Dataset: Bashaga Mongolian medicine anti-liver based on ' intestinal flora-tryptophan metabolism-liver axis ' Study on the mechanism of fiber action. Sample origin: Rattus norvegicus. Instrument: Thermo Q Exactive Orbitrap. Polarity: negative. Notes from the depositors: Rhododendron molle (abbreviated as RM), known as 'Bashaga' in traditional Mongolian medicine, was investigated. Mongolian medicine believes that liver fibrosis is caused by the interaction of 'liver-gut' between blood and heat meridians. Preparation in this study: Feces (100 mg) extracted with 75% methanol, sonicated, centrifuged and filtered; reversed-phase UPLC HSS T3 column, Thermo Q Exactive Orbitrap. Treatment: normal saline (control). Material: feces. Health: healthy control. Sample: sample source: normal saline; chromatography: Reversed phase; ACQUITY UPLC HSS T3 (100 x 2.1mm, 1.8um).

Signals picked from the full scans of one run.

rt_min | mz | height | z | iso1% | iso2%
9.40 | 440.119 | 5.2e5 | - | - | -
9.47 | 435.348 | 8.7e5 | - | - | -
9.47 | 469.257 | 5.5e5 | 1 | 25 | -
9.51 | 495.309 | 1.3e6 | 1 | 28 | -
9.51 | 389.306 | 6.3e5 | 1 | 29 | -
9.54 | 146.938 | 8.6e5 | - | - | -
9.58 | 297.244 | 2.2e6 | 1 | 21 | -
9.58 | 403.285 | 9.1e5 | 1 | 28 | -
9.62 | 405.301 | 4.0e6 | 1 | 26 | -
9.65 | 453.195 | 2.2e6 | 1 | 31 | -
9.65 | 478.135 | 1.6e6 | 1 | 22 | 59
9.65 | 514.111 | 1.0e6 | 1 | 25 | 102
9.69 | 547.349 | 1.4e6 | 1 | 34 | -
9.69 | 377.306 | 6.7e5 | - | - | -
9.76 | 545.392 | 3.5e6 | 1 | 28 | -
9.76 | 377.143 | 1.9e6 | 1 | 24 | -
9.76 | 528.402 | 9.0e5 | 1 | 32 | -
9.76 | 518.373 | 7.0e5 | - | - | -
9.79 | 271.228 | 4.5e6 | 1 | 18 | -
9.79 | 406.145 | 9.1e5 | 1 | 30 | -
9.79 | 396.116 | 5.3e5 | 1 | 29 | 35
9.83 | 439.285 | 2.1e6 | 1 | 32 | -
9.83 | 285.244 | 8.5e5 | 1 | 17 | -
9.83 | 465.313 | 7.9e5 | - | - | -
9.86 | 516.108 | 5.4e5 | - | - | -
9.86 | 514.111 | 5.1e5 | - | - | -
9.90 | 623.417 | 7.3e5 | 1 | 38 | -
9.94 | 327.127 | 9.1e5 | 1 | 14 | -
9.94 | 356.130 | 7.7e5 | 1 | 24 | -
9.97 | 441.301 | 3.6e6 | 1 | 30 | -
10.08 | 434.274 | 6.0e5 | - | - | -
10.12 | 134.894 | 6.0e6 | - | - | -
10.12 | 117.927 | 1.7e6 | - | - | -
10.12 | 427.158 | 9.2e5 | - | - | -
10.12 | 114.933 | 7.2e5 | - | - | -
10.12 | 297.243 | 6.8e5 | 1 | 15 | -
10.15 | 417.301 | 1.3e6 | 1 | 26 | -
10.23 | 391.322 | 5.0e6 | 1 | 26 | -
10.23 | 216.853 | 9.2e5 | - | - | -
10.23 | 353.143 | 5.1e5 | 1 | 15 | -
10.33 | 339.233 | 4.7e7 | 1 | 24 | 3
10.33 | 128.009 | 1.7e6 | - | - | -
10.37 | 403.158 | 5.5e6 | 1 | 28 | -
10.37 | 117.927 | 2.6e6 | - | - | -
10.37 | 488.136 | 7.3e5 | 1 | 33 | -
10.40 | 341.142 | 5.9e6 | 1 | 19 | -
10.40 | 426.120 | 1.0e6 | - | - | -
10.40 | 118.926 | 5.4e5 | - | - | -
10.44 | 425.364 | 9.4e5 | 1 | 30 | -
10.55 | 379.158 | 3.7e7 | 1 | 27 | 2
10.55 | 116.927 | 3.1e7 | - | - | -
10.55 | 455.211 | 5.0e6 | 1 | 30 | -
10.55 | 100.932 | 4.4e6 | - | - | -
10.55 | 117.927 | 3.9e6 | 1 | 5 | -
10.55 | 136.891 | 3.4e6 | - | - | -
10.55 | 128.009 | 2.1e6 | 1 | 5 | -
10.55 | 377.164 | 1.8e6 | 1 | 20 | -
10.55 | 451.379 | 1.5e6 | 1 | 37 | 4
10.55 | 464.136 | 1.5e6 | 1 | 32 | -
10.55 | 398.132 | 1.5e6 | - | - | -
10.55 | 114.933 | 1.4e6 | - | - | -
10.55 | 132.922 | 1.4e6 | - | - | -
10.55 | 135.894 | 1.1e6 | 1 | 6 | -
10.55 | 112.984 | 1.1e6 | - | - | -
10.55 | 429.195 | 1.0e6 | - | - | -
10.55 | 511.310 | 8.1e5 | - | - | -
10.55 | 135.970 | 7.8e5 | - | - | -
10.55 | 617.511 | 6.8e5 | 1 | 35 | -
10.55 | 642.396 | 6.4e5 | - | - | -
10.55 | 395.153 | 6.2e5 | - | - | -
10.55 | 132.899 | 6.0e5 | - | - | -
10.55 | 549.365 | 5.9e5 | - | - | -
10.55 | 438.208 | 5.5e5 | - | - | -
10.55 | 600.521 | 5.3e5 | 1 | 32 | -
10.62 | 431.317 | 1.2e6 | - | - | -
10.62 | 475.343 | 5.2e5 | - | - | -
10.65 | 299.259 | 6.5e5 | - | - | -
10.79 | 128.009 | 1.8e6 | - | - | -
10.79 | 101.932 | 5.5e5 | - | - | -
11.04 | 117.927 | 2.3e6 | - | - | -
11.08 | 135.894 | 3.0e6 | 1 | 6 | -
11.08 | 128.009 | 3.0e6 | - | - | -
11.08 | 212.987 | 1.3e6 | 1 | 3 | -
11.08 | 129.975 | 9.1e5 | - | - | -
11.08 | 379.158 | 9.0e5 | 1 | 27 | -
11.08 | 150.889 | 7.0e5 | - | - | -
11.08 | 118.899 | 6.0e5 | - | - | -
11.11 | 445.332 | 2.9e6 | 1 | 31 | -
11.11 | 299.259 | 5.6e5 | 1 | 19 | -
11.15 | 312.836 | 1.3e6 | 1 | 21 | -
11.18 | 201.905 | 1.2e6 | - | - | -
11.22 | 355.158 | 5.9e6 | 1 | 20 | -
11.22 | 132.922 | 2.1e6 | - | - | -
11.22 | 113.925 | 2.0e6 | - | - | -
11.22 | 128.009 | 1.9e6 | - | - | -
11.22 | 117.918 | 1.3e6 | - | - | -
11.22 | 101.932 | 9.9e5 | - | - | -
11.22 | 440.136 | 6.9e5 | 1 | 18 | -
11.22 | 118.926 | 5.2e5 | - | - | -
11.36 | 134.894 | 2.8e7 | - | - | -
